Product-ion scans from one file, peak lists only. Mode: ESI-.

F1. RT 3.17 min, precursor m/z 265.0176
| m/z | Int. |
| :-: | :-: |
| 124.017 | 20 |
| 265.018 | 100 |

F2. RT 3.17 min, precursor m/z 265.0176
| m/z | Int. |
| :-: | :-: |
| 171.983 | 19 |
| 265.018 | 100 |

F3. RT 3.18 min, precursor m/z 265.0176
| m/z | Int. |
| :-: | :-: |
| 265.018 | 100 |

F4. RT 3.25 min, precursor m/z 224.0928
| m/z | Int. |
| :-: | :-: |
| 224.093 | 100 |

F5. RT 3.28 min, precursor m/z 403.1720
| m/z | Int. |
| :-: | :-: |
| 323.162 | 76 |
| 403.172 | 100 |

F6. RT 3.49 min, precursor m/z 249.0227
| m/z | Int. |
| :-: | :-: |
| 249.023 | 100 |

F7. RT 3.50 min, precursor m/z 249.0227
| m/z | Int. |
| :-: | :-: |
| 108.022 | 61 |
| 249.023 | 100 |

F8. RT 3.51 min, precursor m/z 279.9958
| m/z | Int. |
| :-: | :-: |
| 63.962 | 2 |
| 79.957 | 19 |
| 80.965 | 2 |
| 95.014 | 1 |
| 108.022 | 19 |
| 109.025 | 1 |
| 110.073 | 1 |
| 155.989 | 3 |
| 158.976 | 1 |
| 171.984 | 27 |
| 172.987 | 1 |
| 202.079 | 6 |
| 223.008 | 1 |
| 247.007 | 1 |
| 248.015 | 7 |
| 251.002 | 18 |
| 252.006 | 2 |
| 279.996 | 100 |

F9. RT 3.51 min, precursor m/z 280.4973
| m/z | Int. |
| :-: | :-: |
| 63.963 | 6 |
| 79.957 | 67 |
| 80.965 | 5 |
| 95.014 | 5 |
| 108.022 | 73 |
| 109.025 | 4 |
| 155.989 | 10 |
| 158.976 | 4 |
| 171.984 | 100 |
| 172.987 | 7 |
| 202.079 | 24 |
| 203.082 | 4 |
| 223.007 | 5 |
| 247.007 | 4 |
| 248.015 | 27 |
| 249.019 | 4 |
| 251.002 | 66 |
| 252.006 | 8 |

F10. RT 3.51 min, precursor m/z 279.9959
| m/z | Int. |
| :-: | :-: |
| 63.962 | 1 |
| 79.957 | 20 |
| 80.965 | 2 |
| 108.022 | 22 |
| 110.072 | 2 |
| 155.989 | 4 |
| 171.984 | 29 |
| 172.987 | 2 |
| 202.079 | 2 |
| 223.008 | 2 |
| 247.007 | 1 |
| 248.015 | 15 |
| 249.019 | 2 |
| 251.002 | 17 |
| 252.006 | 2 |
| 279.996 | 100 |

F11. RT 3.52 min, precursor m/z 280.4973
| m/z | Int. |
| :-: | :-: |
| 96.960 | 12 |
| 115.004 | 8 |
| 120.032 | 7 |
| 126.965 | 4 |
| 137.024 | 4 |
| 145.963 | 17 |
| 163.986 | 13 |
| 172.991 | 11 |
| 180.981 | 5 |
| 188.986 | 6 |
| 191.020 | 6 |
| 196.976 | 12 |
| 202.079 | 100 |
| 203.082 | 18 |
| 210.992 | 5 |
| 224.971 | 5 |
| 249.023 | 81 |
| 250.026 | 11 |

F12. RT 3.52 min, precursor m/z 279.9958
| m/z | Int. |
| :-: | :-: |
| 279.996 | 100 |

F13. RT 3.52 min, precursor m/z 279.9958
| m/z | Int. |
| :-: | :-: |
| 79.957 | 2 |
| 108.022 | 1 |
| 155.989 | 1 |
| 171.984 | 3 |
| 202.079 | 4 |
| 248.014 | 1 |
| 251.002 | 3 |
| 279.996 | 100 |

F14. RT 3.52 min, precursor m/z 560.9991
| m/z | Int. |
| :-: | :-: |
| 481.042 | 11 |
| 560.999 | 100 |

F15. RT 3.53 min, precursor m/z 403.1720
| m/z | Int. |
| :-: | :-: |
| 145.963 | 5 |
| 191.020 | 4 |
| 196.976 | 4 |
| 202.079 | 24 |
| 203.082 | 4 |
| 249.023 | 16 |
| 279.996 | 100 |
| 280.993 | 12 |

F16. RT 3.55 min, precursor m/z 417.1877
| m/z | Int. |
| :-: | :-: |
| 130.087 | 19 |
| 337.177 | 77 |
| 417.188 | 100 |

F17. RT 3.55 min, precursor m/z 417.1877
| m/z | Int. |
| :-: | :-: |
| 337.177 | 90 |
| 417.188 | 100 |

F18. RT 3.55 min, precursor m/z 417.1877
| m/z | Int. |
| :-: | :-: |
| 130.087 | 15 |
| 202.079 | 9 |
| 337.177 | 61 |
| 399.177 | 9 |
| 417.188 | 100 |

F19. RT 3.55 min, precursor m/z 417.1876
| m/z | Int. |
| :-: | :-: |
| 130.087 | 22 |
| 202.079 | 20 |
| 313.177 | 19 |
| 337.177 | 77 |
| 417.187 | 100 |

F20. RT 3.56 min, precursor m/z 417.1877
| m/z | Int. |
| :-: | :-: |
| 87.009 | 33 |
| 130.087 | 59 |
| 199.181 | 29 |
| 337.177 | 100 |
| 417.188 | 39 |

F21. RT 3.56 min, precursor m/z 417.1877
| m/z | Int. |
| :-: | :-: |
| 130.087 | 69 |
| 337.177 | 100 |

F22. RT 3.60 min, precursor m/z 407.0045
| m/z | Int. |
| :-: | :-: |
| 202.079 | 4 |
| 407.009 | 100 |

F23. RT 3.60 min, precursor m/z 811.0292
| m/z | Int. |
| :-: | :-: |
| 405.011 | 100 |
| 406.014 | 20 |
| 407.005 | 8 |
| 811.029 | 4 |

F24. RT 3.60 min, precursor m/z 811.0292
| m/z | Int. |
| :-: | :-: |
| 405.011 | 100 |
| 406.013 | 5 |

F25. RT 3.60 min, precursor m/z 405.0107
| m/z | Int. |
| :-: | :-: |
| 202.079 | 5 |
| 405.011 | 100 |

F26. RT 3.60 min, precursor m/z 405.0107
| m/z | Int. |
| :-: | :-: |
| 202.079 | 4 |
| 405.011 | 100 |

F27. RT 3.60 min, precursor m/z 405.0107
| m/z | Int. |
| :-: | :-: |
| 202.079 | 6 |
| 405.011 | 100 |

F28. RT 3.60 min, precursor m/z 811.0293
| m/z | Int. |
| :-: | :-: |
| 405.011 | 100 |
| 406.014 | 5 |

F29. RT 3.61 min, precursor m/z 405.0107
| m/z | Int. |
| :-: | :-: |
| 405.011 | 100 |

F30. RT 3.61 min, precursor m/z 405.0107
| m/z | Int. |
| :-: | :-: |
| 202.079 | 6 |
| 405.011 | 100 |

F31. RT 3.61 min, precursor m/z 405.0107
| m/z | Int. |
| :-: | :-: |
| 202.079 | 4 |
| 405.011 | 100 |

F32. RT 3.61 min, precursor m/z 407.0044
| m/z | Int. |
| :-: | :-: |
| 202.079 | 4 |
| 407.009 | 100 |

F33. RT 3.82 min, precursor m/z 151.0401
| m/z | Int. |
| :-: | :-: |
| 107.050 | 100 |
| 151.040 | 30 |

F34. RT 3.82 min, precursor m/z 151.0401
| m/z | Int. |
| :-: | :-: |
| 107.050 | 100 |
| 151.040 | 36 |

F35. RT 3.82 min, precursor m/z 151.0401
| m/z | Int. |
| :-: | :-: |
| 151.040 | 100 |

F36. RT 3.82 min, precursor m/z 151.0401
| m/z | Int. |
| :-: | :-: |
| 107.050 | 76 |
| 151.040 | 100 |

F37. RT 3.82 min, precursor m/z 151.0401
| m/z | Int. |
| :-: | :-: |
| 107.050 | 75 |
| 151.040 | 100 |

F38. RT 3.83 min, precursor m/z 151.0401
| m/z | Int. |
| :-: | :-: |
| 107.050 | 72 |
| 151.040 | 100 |

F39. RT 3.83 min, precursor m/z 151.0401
| m/z | Int. |
| :-: | :-: |
| 107.050 | 72 |
| 151.040 | 100 |

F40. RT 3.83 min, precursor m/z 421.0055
| m/z | Int. |
| :-: | :-: |
| 421.006 | 100 |

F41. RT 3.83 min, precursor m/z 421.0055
| m/z | Int. |
| :-: | :-: |
| 341.049 | 7 |
| 421.007 | 100 |

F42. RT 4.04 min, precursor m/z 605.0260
| m/z | Int. |
| :-: | :-: |
| 79.957 | 14 |
| 559.019 | 32 |
| 561.018 | 54 |
| 587.013 | 33 |
| 605.022 | 100 |

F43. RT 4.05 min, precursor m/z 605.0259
| m/z | Int. |
| :-: | :-: |
| 605.026 | 100 |

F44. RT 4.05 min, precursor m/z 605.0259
| m/z | Int. |
| :-: | :-: |
| 79.957 | 100 |
| 80.965 | 35 |
| 479.026 | 73 |
| 559.019 | 44 |
| 587.015 | 73 |
| 605.025 | 84 |

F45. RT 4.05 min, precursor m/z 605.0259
| m/z | Int. |
| :-: | :-: |
| 79.957 | 100 |
| 80.965 | 30 |
| 479.027 | 56 |
| 559.020 | 40 |
| 561.019 | 83 |
| 587.014 | 62 |
| 605.025 | 73 |

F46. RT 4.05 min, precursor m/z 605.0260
| m/z | Int. |
| :-: | :-: |
| 79.957 | 13 |
| 479.026 | 6 |
| 559.019 | 38 |
| 587.014 | 37 |
| 605.025 | 100 |

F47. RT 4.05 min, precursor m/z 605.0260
| m/z | Int. |
| :-: | :-: |
| 79.957 | 13 |
| 202.079 | 11 |
| 559.019 | 33 |
| 561.018 | 65 |
| 587.013 | 34 |
| 605.022 | 100 |

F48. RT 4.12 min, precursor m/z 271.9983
| m/z | Int. |
| :-: | :-: |
| 88.988 | 5 |
| 96.960 | 12 |
| 115.004 | 16 |
| 120.032 | 7 |
| 126.965 | 5 |
| 145.963 | 18 |
| 146.966 | 6 |
| 163.986 | 13 |
| 172.991 | 13 |
| 180.981 | 5 |
| 188.986 | 7 |
| 191.020 | 5 |
| 196.976 | 12 |
| 202.079 | 100 |
| 203.082 | 18 |
| 210.992 | 5 |
| 226.987 | 5 |
| 271.998 | 7 |

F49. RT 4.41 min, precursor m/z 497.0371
| m/z | Int. |
| :-: | :-: |
| 497.037 | 100 |

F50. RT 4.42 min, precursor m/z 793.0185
| m/z | Int. |
| :-: | :-: |
| 108.022 | 7 |
| 171.984 | 17 |
| 248.015 | 9 |
| 251.002 | 15 |
| 479.027 | 10 |
| 713.062 | 45 |
| 793.019 | 100 |

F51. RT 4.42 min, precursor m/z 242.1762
| m/z | Int. |
| :-: | :-: |
| 242.176 | 100 |

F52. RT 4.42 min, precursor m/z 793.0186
| m/z | Int. |
| :-: | :-: |
| 396.005 | 100 |
| 397.004 | 24 |
| 793.019 | 18 |

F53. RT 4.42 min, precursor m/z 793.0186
| m/z | Int. |
| :-: | :-: |
| 88.114 | 5 |
| 108.022 | 6 |
| 171.983 | 16 |
| 202.079 | 5 |
| 251.002 | 15 |
| 479.026 | 8 |
| 713.061 | 41 |
| 714.065 | 4 |
| 793.018 | 100 |

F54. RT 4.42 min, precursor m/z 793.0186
| m/z | Int. |
| :-: | :-: |
| 108.022 | 8 |
| 171.984 | 18 |
| 248.015 | 11 |
| 251.002 | 14 |
| 479.027 | 11 |
| 713.062 | 44 |
| 793.019 | 100 |

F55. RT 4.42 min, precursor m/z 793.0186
| m/z | Int. |
| :-: | :-: |
| 171.984 | 15 |
| 251.002 | 15 |
| 713.062 | 36 |
| 793.019 | 100 |

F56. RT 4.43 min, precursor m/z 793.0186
| m/z | Int. |
| :-: | :-: |
| 88.114 | 5 |
| 202.079 | 2 |
| 713.062 | 26 |
| 714.065 | 2 |
| 793.019 | 100 |

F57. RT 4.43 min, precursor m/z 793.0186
| m/z | Int. |
| :-: | :-: |
| 88.114 | 5 |
| 713.062 | 26 |
| 793.020 | 100 |

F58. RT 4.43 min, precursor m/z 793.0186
| m/z | Int. |
| :-: | :-: |
| 713.062 | 24 |
| 793.019 | 100 |

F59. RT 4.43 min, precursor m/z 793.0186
| m/z | Int. |
| :-: | :-: |
| 88.114 | 5 |
| 713.061 | 27 |
| 714.065 | 3 |
| 793.019 | 100 |

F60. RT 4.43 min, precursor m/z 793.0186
| m/z | Int. |
| :-: | :-: |
| 88.114 | 5 |
| 202.079 | 3 |
| 713.062 | 23 |
| 714.065 | 2 |
| 793.019 | 100 |

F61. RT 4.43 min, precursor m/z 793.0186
| m/z | Int. |
| :-: | :-: |
| 88.114 | 5 |
| 202.079 | 3 |
| 713.062 | 23 |
| 793.019 | 100 |

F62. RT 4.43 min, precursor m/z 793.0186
| m/z | Int. |
| :-: | :-: |
| 713.062 | 24 |
| 793.019 | 100 |

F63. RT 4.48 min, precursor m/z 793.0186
| m/z | Int. |
| :-: | :-: |
| 88.114 | 5 |
| 202.079 | 3 |
| 713.062 | 25 |
| 793.019 | 100 |

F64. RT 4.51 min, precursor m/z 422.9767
| m/z | Int. |
| :-: | :-: |
| 202.079 | 3 |
| 422.977 | 100 |

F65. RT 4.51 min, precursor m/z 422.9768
| m/z | Int. |
| :-: | :-: |
| 422.977 | 100 |

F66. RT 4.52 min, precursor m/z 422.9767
| m/z | Int. |
| :-: | :-: |
| 202.079 | 3 |
| 422.977 | 100 |

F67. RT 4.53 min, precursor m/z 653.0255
| m/z | Int. |
| :-: | :-: |
| 79.957 | 16 |
| 80.965 | 5 |
| 479.026 | 8 |
| 480.033 | 2 |
| 481.042 | 7 |
| 653.026 | 100 |

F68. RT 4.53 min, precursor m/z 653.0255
| m/z | Int. |
| :-: | :-: |
| 326.009 | 79 |
| 327.008 | 9 |
| 653.026 | 100 |

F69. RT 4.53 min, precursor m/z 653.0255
| m/z | Int. |
| :-: | :-: |
| 79.957 | 48 |
| 80.965 | 15 |
| 171.984 | 4 |
| 202.079 | 7 |
| 251.002 | 4 |
| 415.064 | 4 |
| 431.059 | 2 |
| 479.027 | 30 |
| 480.032 | 3 |
| 481.042 | 10 |
| 495.021 | 2 |
| 653.026 | 100 |

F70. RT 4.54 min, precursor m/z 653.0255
| m/z | Int. |
| :-: | :-: |
| 79.957 | 14 |
| 80.965 | 5 |
| 202.079 | 3 |
| 479.026 | 7 |
| 480.033 | 2 |
| 481.042 | 7 |
| 545.002 | 1 |
| 653.026 | 100 |

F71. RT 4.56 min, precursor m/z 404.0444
| m/z | Int. |
| :-: | :-: |
| 61.988 | 100 |
| 202.079 | 15 |

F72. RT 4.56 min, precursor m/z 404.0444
| m/z | Int. |
| :-: | :-: |
| 61.988 | 100 |

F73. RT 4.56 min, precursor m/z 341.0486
| m/z | Int. |
| :-: | :-: |
| 341.049 | 100 |

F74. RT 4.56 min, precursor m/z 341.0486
| m/z | Int. |
| :-: | :-: |
| 108.022 | 52 |
| 341.049 | 100 |
